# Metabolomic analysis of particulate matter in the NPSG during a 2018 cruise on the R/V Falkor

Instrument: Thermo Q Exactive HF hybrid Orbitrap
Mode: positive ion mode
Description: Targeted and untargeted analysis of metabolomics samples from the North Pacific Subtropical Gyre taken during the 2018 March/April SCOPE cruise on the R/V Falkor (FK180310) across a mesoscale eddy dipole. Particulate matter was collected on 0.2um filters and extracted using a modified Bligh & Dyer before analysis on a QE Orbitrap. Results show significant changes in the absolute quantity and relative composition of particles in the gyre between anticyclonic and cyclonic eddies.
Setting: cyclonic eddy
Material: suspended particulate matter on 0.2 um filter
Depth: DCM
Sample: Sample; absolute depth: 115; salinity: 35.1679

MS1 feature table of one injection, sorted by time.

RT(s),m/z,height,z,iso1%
788,249.185,4.6e4,-,-
788,227.092,4.3e4,-,-
789,94.546,2.9e5,-,-
789,336.326,5.5e4,-,-
789,261.997,5.4e4,-,-
789,397.914,3.9e4,-,-
789,152.128,6.0e4,-,-
790,575.978,2.1e5,-,-
790,353.056,7.0e4,-,-
790,711.991,5.2e4,-,-
790,253.180,4.4e4,-,-
791,296.972,1.4e5,-,-
791,598.894,1.1e5,-,-
791,345.989,9.7e4,-,-
791,295.988,7.4e4,-,-
791,279.961,5.9e4,-,-
792,650.501,2.4e5,1,65
792,766.494,2.2e5,-,-
792,232.991,2.1e5,-,-
792,460.983,2.0e5,-,-
792,135.032,1.7e5,-,-
792,880.489,1.4e5,-,-
792,134.027,1.2e5,-,-
792,364.014,1.1e5,-,-
792,310.953,9.4e4,-,-
792,254.962,9.4e4,-,-
792,395.951,7.7e4,-,-
792,765.994,6.7e4,-,-
792,577.974,6.4e4,-,-
792,882.486,5.9e4,-,-
792,817.948,5.8e4,-,-
792,596.997,5.6e4,-,-
792,354.925,5.4e4,-,-
792,83.536,5.3e4,-,-
792,374.932,4.6e4,-,-
793,711.892,2.8e5,-,-
793,407.936,2.6e5,-,-
793,318.992,2.1e5,-,-
793,249.020,1.6e5,-,-
793,535.507,1.5e5,1,50
793,699.908,1.4e5,-,-
793,368.905,1.3e5,-,-
793,250.026,1.3e5,-,-
793,826.886,1.1e5,-,-
793,713.889,9.7e4,-,-
793,205.001,7.5e4,-,-
793,274.274,6.4e4,-,-
793,683.831,6.4e4,-,-
793,708.497,5.9e4,-,-
793,584.814,5.2e4,-,-
793,699.808,4.4e4,-,-
794,700.869,2.6e5,-,-
794,139.979,2.2e5,-,-
794,120.957,1.8e5,-,-
794,827.947,1.7e5,-,-
794,815.862,1.4e5,-,-
794,101.071,1.3e5,-,-
794,599.955,1.2e5,-,-
794,702.865,1.2e5,-,-
794,486.859,1.0e5,-,-
794,587.872,1.0e5,-,-
794,484.961,9.3e4,-,-
794,817.856,8.3e4,-,-
794,464.877,8.3e4,-,-
794,714.949,7.5e4,-,-
794,710.473,6.2e4,-,-
794,690.971,5.6e4,-,-
794,209.154,4.8e4,-,-
794,759.452,4.8e4,-,-
794,611.860,4.2e4,-,-
795,111.040,1.8e5,-,-
795,881.487,1.0e5,-,-
795,269.926,7.8e4,-,-
795,767.491,5.8e4,-,-
795,177.055,5.5e4,-,-
795,91.543,5.1e4,-,-
795,85.065,3.9e4,-,-
796,765.495,2.7e5,-,-
796,103.051,1.1e5,-,-
796,251.916,7.9e4,-,-
796,823.492,5.6e4,-,-
796,644.459,5.3e4,-,-
796,651.001,4.8e4,-,-
796,287.149,4.4e4,-,-
797,255.159,8.5e4,-,-
797,814.902,7.0e4,-,-
797,253.965,5.5e4,-,-
797,191.107,5.3e4,-,-
798,220.024,8.9e4,-,-
798,90.526,7.3e4,-,-
798,147.984,5.6e4,-,-
798,184.073,4.6e4,-,-
799,510.847,1.1e5,-,-
799,166.086,8.4e4,-,-
799,261.005,7.7e4,-,-
799,270.975,7.2e4,-,-
799,91.030,5.6e4,-,-
799,112.084,4.6e4,-,-
800,236.985,2.7e5,-,-
800,319.988,2.7e5,-,-
800,94.547,1.9e5,-,-
800,370.939,1.8e5,-,-
800,134.025,1.3e5,-,-
800,294.938,1.2e5,-,-
800,223.133,9.6e4,-,-
800,568.836,7.3e4,-,-
800,609.863,6.8e4,-,-
800,241.107,6.8e4,-,-
800,678.887,6.4e4,-,-
800,280.958,5.6e4,-,-
800,251.128,5.5e4,-,-
800,256.264,5.5e4,-,-
800,461.928,5.4e4,-,-
800,513.893,4.6e4,-,-
800,325.201,4.1e4,-,-
801,450.896,1.2e5,-,-
801,194.085,1.1e5,-,-
801,122.547,1.0e5,-,-
801,253.180,4.6e4,-,-
801,579.871,6.1e4,-,-
801,99.532,5.1e4,-,-
802,420.902,2.9e5,1,42
802,496.866,2.3e5,1,26
802,483.899,1.3e5,-,-
802,295.977,1.0e5,-,-
802,511.896,9.5e4,-,-
802,177.091,5.9e4,-,-
802,197.992,5.9e4,-,-
802,85.065,5.1e4,-,-
802,219.978,4.8e4,-,-
802,264.014,4.4e4,-,-
803,178.123,4.5e4,-,-
803,196.133,4.3e4,-,-
803,512.844,4.1e4,-,-
804,64.017,2.9e5,-,-
804,89.072,2.8e5,-,-
804,101.071,2.5e5,-,-
804,85.077,2.2e5,-,-
804,131.082,1.1e5,-,-
804,117.103,9.7e4,-,-
804,311.185,5.6e4,-,-
804,172.097,4.9e4,-,-
805,178.997,4.9e4,-,-
805,130.159,4.3e4,-,-
806,283.154,8.9e4,-,-
806,147.117,5.5e4,-,-
806,284.295,5.3e4,-,-
806,225.208,5.0e4,-,-
806,149.060,4.8e4,-,-
806,332.170,4.4e4,-,-
806,477.906,3.9e4,-,-
807,121.102,2.9e5,-,-
807,339.345,2.2e5,-,-
807,165.091,1.5e5,-,-
807,177.948,1.3e5,-,-
807,195.102,9.7e4,-,-
807,167.154,6.6e4,-,-
808,241.004,1.5e5,-,-
808,124.084,1.3e5,-,-
808,280.264,1.2e5,-,-
808,283.283,8.3e4,-,-
808,237.149,7.8e4,-,-
808,226.180,6.5e4,-,-
808,228.123,6.5e4,-,-
808,174.113,5.6e4,-,-
808,102.128,3.8e4,-,-
809,199.097,1.6e5,-,-
809,253.144,1.1e5,-,-
809,271.154,8.7e4,-,-
809,135.081,8.4e4,-,-
809,143.070,6.0e4,-,-
809,436.879,5.7e4,-,-
809,262.034,4.8e4,-,-
810,161.971,2.1e5,-,-
810,315.180,4.0e4,-,-
811,141.091,2.3e5,-,-
811,195.959,1.1e5,-,-
811,149.096,7.5e4,-,-
811,313.165,4.2e4,-,-
812,153.091,2.6e5,-,-
812,386.932,5.7e4,-,-
812,277.200,5.3e4,-,-
812,237.112,4.5e4,-,-
812,251.164,4.1e4,-,-
813,292.015,2.7e5,-,-
813,179.107,2.0e5,-,-
813,213.112,1.2e5,-,-
813,255.123,8.8e4,-,-
813,229.107,5.7e4,-,-
813,179.143,5.6e4,-,-
813,220.971,5.5e4,-,-
813,209.154,4.8e4,-,-
813,141.001,4.5e4,-,-
813,473.958,4.2e4,-,-
813,122.007,2.6e5,-,-
813,64.017,2.4e5,-,-
813,139.979,1.4e5,-,-
813,254.973,9.5e4,-,-
813,373.898,9.0e4,-,-
813,123.092,7.3e4,-,-
813,165.114,6.5e4,-,-
813,228.131,6.2e4,-,-
813,587.873,6.0e4,-,-
813,137.060,5.1e4,-,-
813,274.274,4.7e4,-,-
813,119.069,4.7e4,-,-
814,127.087,3.0e5,-,-
814,129.102,3.0e5,-,-
814,109.076,2.7e5,-,-
814,99.056,2.7e5,-,-
814,85.077,2.6e5,-,-
814,140.082,2.6e5,-,-
814,112.076,2.6e5,-,-
814,98.072,2.3e5,-,-
814,126.066,2.3e5,-,-
814,226.977,2.1e5,-,-
814,124.076,2.0e5,-,-
814,111.056,1.6e5,-,-
814,122.072,1.6e5,-,-
814,117.103,1.6e5,-,-
814,95.061,1.5e5,-,-
814,297.898,1.4e5,-,-
814,355.888,1.4e5,-,-
814,201.963,1.4e5,-,-
814,166.098,1.2e5,-,-
814,141.007,1.2e5,-,-
814,125.108,1.0e5,-,-
814,299.931,9.9e4,-,-
814,96.081,9.4e4,-,-
814,499.825,7.4e4,-,-
814,98.061,7.2e4,-,-
814,138.055,6.3e4,-,-
814,266.007,6.2e4,-,-
815,135.117,7.4e4,-,-
816,276.196,2.1e5,-,-
816,179.981,1.9e5,-,-
816,181.122,1.8e5,-,-
816,384.934,1.4e5,1,33
817,127.076,2.0e5,-,-
817,181.086,1.2e5,-,-
817,105.070,1.1e5,-,-
817,110.060,1.1e5,-,-
817,260.150,9.9e4,-,-
817,285.170,7.9e4,-,-
817,211.097,7.6e4,-,-
817,210.161,7.4e4,-,-
817,310.311,6.5e4,-,-
817,299.149,6.3e4,-,-
817,225.208,5.1e4,-,-
817,316.176,4.8e4,-,-
817,220.118,4.5e4,-,-
817,336.326,4.3e4,-,-
818,177.091,5.7e4,-,-
818,241.155,4.9e4,-,-
818,207.102,4.1e4,-,-
819,327.181,3.4e4,-,-
820,94.546,2.5e5,-,-
820,103.956,8.4e4,-,-
820,269.175,7.4e4,-,-
820,379.938,4.9e4,-,-
820,83.050,4.8e4,-,-
820,196.097,4.2e4,-,-
820,198.149,3.6e4,-,-
821,149.024,2.3e5,-,-
821,125.096,1.9e5,-,-
821,139.112,1.6e5,-,-
821,341.196,6.7e4,-,-
821,224.128,5.1e4,-,-
821,184.181,4.8e4,-,-
821,285.133,4.1e4,-,-
822,153.074,5.9e4,-,-
822,292.139,3.9e4,-,-
823,64.017,2.9e5,-,-
823,101.071,2.9e5,-,-
823,240.957,2.5e5,-,-
823,113.071,2.4e5,-,-
823,89.072,2.3e5,-,-
823,140.082,2.3e5,-,-
823,85.077,2.0e5,-,-
823,184.030,7.7e4,-,-
823,324.943,7.1e4,-,-
823,105.066,5.6e4,-,-
824,363.961,7.4e4,-,-
824,183.138,5.9e4,-,-
824,75.100,5.2e4,-,-
824,187.144,3.6e4,-,-
825,149.133,5.1e4,-,-
825,102.128,3.8e4,-,-
825,243.123,1.3e5,-,-
825,175.112,5.0e4,-,-
825,96.089,4.1e4,-,-
825,313.165,4.0e4,-,-
826,145.986,1.1e5,-,-
826,274.165,9.7e4,-,-
826,313.144,4.4e4,-,-
826,167.143,4.3e4,-,-
826,231.123,4.2e4,-,-
826,251.164,4.1e4,-,-
827,95.050,9.5e4,-,-
830,213.149,9.4e4,-,-
830,299.981,7.3e4,-,-
830,218.139,6.6e4,-,-
830,260.988,5.8e4,-,-
830,294.155,4.9e4,-,-
830,246.134,4.8e4,-,-
830,285.005,3.9e4,-,-
830,216.123,3.7e4,-,-
831,146.081,8.3e4,-,-
831,473.958,7.4e4,-,-
831,151.148,6.6e4,-,-
831,232.191,4.8e4,-,-
831,214.144,3.6e4,-,-
832,242.977,1.1e5,-,-
832,148.061,4.7e4,-,-
832,185.154,4.6e4,-,-
832,207.102,4.3e4,-,-
832,203.092,4.1e4,-,-
832,227.091,3.8e4,-,-
832,214.108,3.6e4,-,-
832,126.092,3.1e4,-,-
833,284.004,1.4e5,-,-
833,245.139,6.0e4,-,-
833,408.223,5.3e4,-,-
833,297.170,5.2e4,-,-
833,244.191,4.2e4,-,-
833,253.180,4.2e4,-,-
833,226.108,4.0e4,-,-
834,91.055,2.1e5,-,-
834,125.060,1.9e5,-,-
834,195.138,1.4e5,-,-
834,229.144,1.1e5,-,-
834,174.113,6.1e4,-,-
834,346.223,5.9e4,-,-
834,406.244,5.4e4,-,-
834,172.097,4.9e4,-,-
834,239.164,4.7e4,-,-
834,210.113,4.7e4,-,-
834,332.170,4.1e4,-,-
834,259.118,4.1e4,-,-
834,221.117,4.0e4,-,-
834,357.191,3.8e4,-,-
834,299.185,3.1e4,-,-
835,215.164,1.2e5,-,-
835,184.170,7.1e4,-,-
835,286.001,5.0e4,-,-
835,327.180,4.3e4,-,-
835,130.967,4.1e4,-,-
835,360.202,4.0e4,-,-
835,295.191,3.7e4,-,-
835,285.133,3.6e4,-,-
835,94.546,2.2e5,-,-
835,95.050,9.2e4,-,-
835,113.097,5.6e4,-,-
835,279.159,4.2e4,-,-
835,292.139,4.1e4,-,-
835,242.139,4.1e4,-,-
835,173.117,4.0e4,-,-
835,136.076,4.0e4,-,-
835,366.213,3.9e4,-,-
835,202.108,3.7e4,-,-
836,157.086,1.3e5,-,-
836,348.968,9.6e4,-,-
836,258.955,8.4e4,-,-
836,151.076,7.9e4,-,-
836,177.128,6.6e4,-,-
836,302.196,6.2e4,-,-
836,256.264,5.4e4,-,-
836,141.001,4.7e4,-,-
836,96.089,4.4e4,-,-
836,232.119,4.1e4,-,-
836,318.155,3.9e4,-,-
836,198.149,3.5e4,-,-
837,169.050,1.1e5,-,-
837,350.181,5.2e4,-,-
837,304.212,3.9e4,-,-
838,390.212,4.2e4,-,-
840,63.064,9.7e4,-,-
840,178.123,4.4e4,-,-
841,334.223,5.5e4,-,-
841,277.199,4.4e4,-,-
841,475.837,4.4e4,-,-
841,243.207,3.8e4,-,-
842,109.076,2.9e5,-,-
842,132.102,2.5e5,-,-
842,125.071,2.5e5,-,-
842,70.066,2.4e5,-,-
842,96.958,2.4e5,-,-
842,122.072,2.1e5,-,-
842,86.061,2.1e5,-,-
842,69.045,1.8e5,-,-
842,103.051,1.8e5,-,-
842,84.056,1.7e5,-,-
842,131.118,1.6e5,-,-
842,240.957,1.5e5,-,-
842,106.087,1.2e5,-,-
842,166.098,1.1e5,-,-
842,112.051,9.3e4,-,-
842,90.092,8.6e4,-,-
842,201.963,8.4e4,-,-
842,139.087,8.0e4,-,-
